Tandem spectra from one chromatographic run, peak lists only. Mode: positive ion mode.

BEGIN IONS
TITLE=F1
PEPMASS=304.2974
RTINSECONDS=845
212.2328 100
213.2367 18
304.2979 19
END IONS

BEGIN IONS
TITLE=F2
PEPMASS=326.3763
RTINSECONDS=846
149.1272 1
215.8848 2
219.2070 1
243.8813 4
245.2232 4
245.8758 2
263.2342 3
265.2492 1
277.2137 2
280.2606 1
282.2771 5
324.2073 4
324.3248 2
326.3762 100
END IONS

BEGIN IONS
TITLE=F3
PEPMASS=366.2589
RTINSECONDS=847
320.2542 15
324.3244 100
325.3278 18
END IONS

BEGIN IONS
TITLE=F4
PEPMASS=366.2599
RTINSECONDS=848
137.1017 15
194.1104 5
280.1490 4
318.2375 6
320.2536 20
324.3240 100
325.3275 20
END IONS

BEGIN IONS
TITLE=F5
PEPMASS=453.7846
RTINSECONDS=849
133.0807 47
137.1013 77
140.0623 50
158.0060 36
158.1485 47
233.1728 50
239.1452 45
256.2600 77
268.0619 40
318.2377 88
318.7903 37
368.3515 37
450.4662 100
451.4698 37
END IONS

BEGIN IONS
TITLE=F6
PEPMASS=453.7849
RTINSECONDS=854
171.1433 39
225.0386 45
239.1452 55
243.8809 59
254.0452 46
256.2606 59
267.0531 39
268.0607 100
318.7914 59
328.7974 90
330.7919 69
355.7626 43
450.4666 100
451.4698 39
END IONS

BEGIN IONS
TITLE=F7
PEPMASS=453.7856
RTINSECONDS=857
133.0803 58
155.1016 83
159.9638 79
171.0932 54
172.1288 60
210.0757 76
243.8797 55
268.0619 75
310.1560 73
318.7903 80
328.7963 69
336.7986 62
339.8045 100
357.8165 75
END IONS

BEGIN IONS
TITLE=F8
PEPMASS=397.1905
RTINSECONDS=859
141.9532 31
169.9974 33
184.0129 17
195.1179 45
266.1666 31
296.2909 19
310.1571 86
313.1646 85
315.1627 29
331.1762 18
333.1740 21
335.1883 100
336.1909 27
393.2083 23
END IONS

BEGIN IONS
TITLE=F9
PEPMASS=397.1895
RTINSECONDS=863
141.9524 71
154.9981 25
155.9826 19
169.0129 30
169.9977 100
172.8573 17
173.9925 21
185.0094 19
218.8610 20
295.2702 28
295.9627 16
296.7602 18
306.7571 24
311.2927 33
END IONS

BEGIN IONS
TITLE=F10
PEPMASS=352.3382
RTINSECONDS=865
141.9547 33
154.1173 38
172.8575 100
172.9506 41
190.8681 59
199.8672 40
200.8639 67
202.8683 64
221.8527 33
232.7666 63
239.8612 35
254.8661 79
268.7921 33
349.1800 82
END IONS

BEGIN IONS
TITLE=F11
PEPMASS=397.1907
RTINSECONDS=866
140.0220 32
141.9528 100
142.0018 40
156.9747 35
159.9630 44
160.9853 31
169.9972 61
172.8572 43
180.0174 36
182.0691 36
184.0129 42
190.8667 43
304.7975 28
306.7558 50
END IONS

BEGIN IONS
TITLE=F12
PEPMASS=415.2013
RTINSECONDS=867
159.9644 72
169.9976 86
172.8570 74
184.0143 56
212.0319 50
212.0495 50
226.0486 100
227.0602 47
242.0437 58
244.0579 41
272.0520 50
274.7994 55
295.1910 41
306.2746 40
END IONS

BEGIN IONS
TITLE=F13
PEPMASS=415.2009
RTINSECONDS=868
115.9739 53
131.9240 42
154.9971 38
156.1335 57
159.9634 100
169.9989 60
172.8569 41
183.0279 58
198.0293 37
218.8634 42
225.0394 33
227.0632 40
306.7557 39
396.4217 35
END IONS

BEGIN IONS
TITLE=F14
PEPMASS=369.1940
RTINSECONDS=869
137.1014 23
155.9824 23
184.0123 23
185.8890 23
190.8696 24
192.9579 22
201.8597 21
212.0460 23
213.8854 25
244.7883 100
262.7990 43
268.2613 76
272.7964 49
280.8102 36
END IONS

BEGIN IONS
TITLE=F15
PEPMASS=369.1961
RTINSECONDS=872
141.9652 77
169.9969 39
170.1120 39
172.8562 48
202.9542 45
218.8631 36
235.8313 40
244.7868 39
253.0841 40
255.8271 47
262.8004 55
268.2616 100
283.8680 42
306.7573 49
END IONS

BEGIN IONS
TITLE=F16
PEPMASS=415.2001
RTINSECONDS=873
149.0174 43
168.0013 47
169.0125 56
169.9980 100
173.8641 42
197.0459 65
200.0358 46
210.1042 43
224.0326 78
226.8823 41
228.0685 49
254.0428 48
256.0599 45
337.7884 64
END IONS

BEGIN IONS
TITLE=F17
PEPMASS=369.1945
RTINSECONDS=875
169.9978 29
174.9472 27
185.8880 23
192.9577 32
205.8556 20
208.8351 21
217.8569 21
226.8264 21
244.7890 100
264.8479 26
268.2602 51
272.7958 37
280.8091 35
306.7573 27
END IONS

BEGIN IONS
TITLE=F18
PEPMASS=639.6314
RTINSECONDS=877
119.0314 22
127.0879 21
133.0432 61
149.0386 31
172.1304 37
175.1488 21
309.1496 24
311.3103 100
312.3183 24
313.2747 47
329.3212 75
330.3239 24
605.4297 24
606.4335 33
END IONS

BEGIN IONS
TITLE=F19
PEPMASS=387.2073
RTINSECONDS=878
113.9592 26
129.0491 29
149.0177 100
160.9822 25
173.0031 24
184.0122 32
214.8033 27
214.8696 31
220.8603 41
235.8361 28
257.8863 24
280.8214 25
287.8485 24
305.8604 26
END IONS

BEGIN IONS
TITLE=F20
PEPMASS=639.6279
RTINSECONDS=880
311.3105 6
312.3140 3
329.3234 6
330.3232 2
371.3154 2
387.3095 2
406.3199 2
507.3185 3
508.3192 2
605.4256 7
606.4314 2
607.4277 4
608.4234 2
639.6316 100
END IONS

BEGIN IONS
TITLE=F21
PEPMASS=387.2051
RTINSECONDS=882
129.0484 15
149.0180 100
172.8590 15
173.9911 12
201.8611 13
218.8617 12
224.8291 14
226.0393 10
236.8541 12
237.8546 11
244.7890 18
257.8451 12
273.8370 11
296.1955 14
END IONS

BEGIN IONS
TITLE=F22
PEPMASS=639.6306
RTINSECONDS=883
133.0444 45
149.0399 32
241.2315 33
302.8170 21
310.1562 51
311.3105 100
312.3144 49
329.3229 76
330.3255 30
387.3102 21
448.9310 23
507.3197 23
605.4312 35
606.4246 21
END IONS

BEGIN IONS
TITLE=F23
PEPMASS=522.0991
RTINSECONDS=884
177.0478 16
189.9584 17
205.9901 15
225.0393 29
266.8677 16
283.8680 17
307.1313 19
309.1488 100
311.1635 17
327.1604 38
337.1828 16
371.7952 18
381.0826 22
427.0822 30
END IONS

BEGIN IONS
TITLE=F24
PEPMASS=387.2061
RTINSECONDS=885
131.9249 22
149.0182 100
159.9742 15
169.9959 16
189.9561 13
190.9503 13
198.0292 13
216.8821 16
219.8387 17
224.8275 13
230.8877 16
245.0275 14
264.0276 14
315.8535 13
END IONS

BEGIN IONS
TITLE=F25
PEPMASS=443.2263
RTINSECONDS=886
233.1716 21
310.1571 76
311.1596 100
328.1671 21
338.1880 22
369.1946 18
398.1921 29
399.1969 20
402.2057 40
405.1726 95
406.1742 32
416.2036 22
423.1839 86
424.1874 26
END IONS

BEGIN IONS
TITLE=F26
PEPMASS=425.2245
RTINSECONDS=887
131.9239 62
141.9526 64
155.9816 69
168.0018 24
168.0184 27
168.0535 33
169.9972 100
182.0194 30
184.0132 38
190.9505 30
198.0296 38
202.0261 24
226.0600 42
240.0773 24
END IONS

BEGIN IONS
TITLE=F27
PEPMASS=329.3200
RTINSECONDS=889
217.8563 21
225.8365 25
243.7997 30
244.7943 100
245.8007 29
246.7913 28
254.8655 60
255.8638 23
261.8140 21
262.8045 100
263.8121 25
277.8350 33
285.2763 82
293.2094 26
END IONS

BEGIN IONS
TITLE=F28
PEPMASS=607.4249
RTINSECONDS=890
169.9966 52
184.0136 55
188.0093 37
226.0599 36
309.1655 40
310.1571 82
311.1640 43
312.1716 63
329.1798 35
337.1783 37
338.1857 35
355.0688 100
434.2309 45
470.1241 39
END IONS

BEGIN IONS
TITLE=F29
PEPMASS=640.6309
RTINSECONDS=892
310.1579 4
311.3119 16
312.3135 5
329.3230 14
330.3228 7
371.3173 4
405.3207 8
507.3174 6
509.3210 3
605.4272 12
606.4307 7
607.4241 5
608.4326 4
640.6327 100
END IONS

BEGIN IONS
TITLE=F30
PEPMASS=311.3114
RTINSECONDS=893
224.8293 41
248.8291 43
254.8651 53
256.2607 31
265.8578 100
271.7984 30
272.0297 31
272.8772 57
277.2138 65
279.2279 75
283.8689 77
285.8627 53
293.2086 33
309.1298 44
END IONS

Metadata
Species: Aspergillus fumigatus
Mass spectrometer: impact II
Study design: Aspergillus fumigatus CBS144.89 was grown in three different media (AF6, YPD and EG:JM). The design compares metabolite profiles across media.
Sample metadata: medium: EG:JM; strain: CBS144.89
Study: Aspergillus fumigatus CBS144.89 in different media
Tags: Aspergillus fumigatus, Aspergillus, Aspergillus nidulans FGSC A4
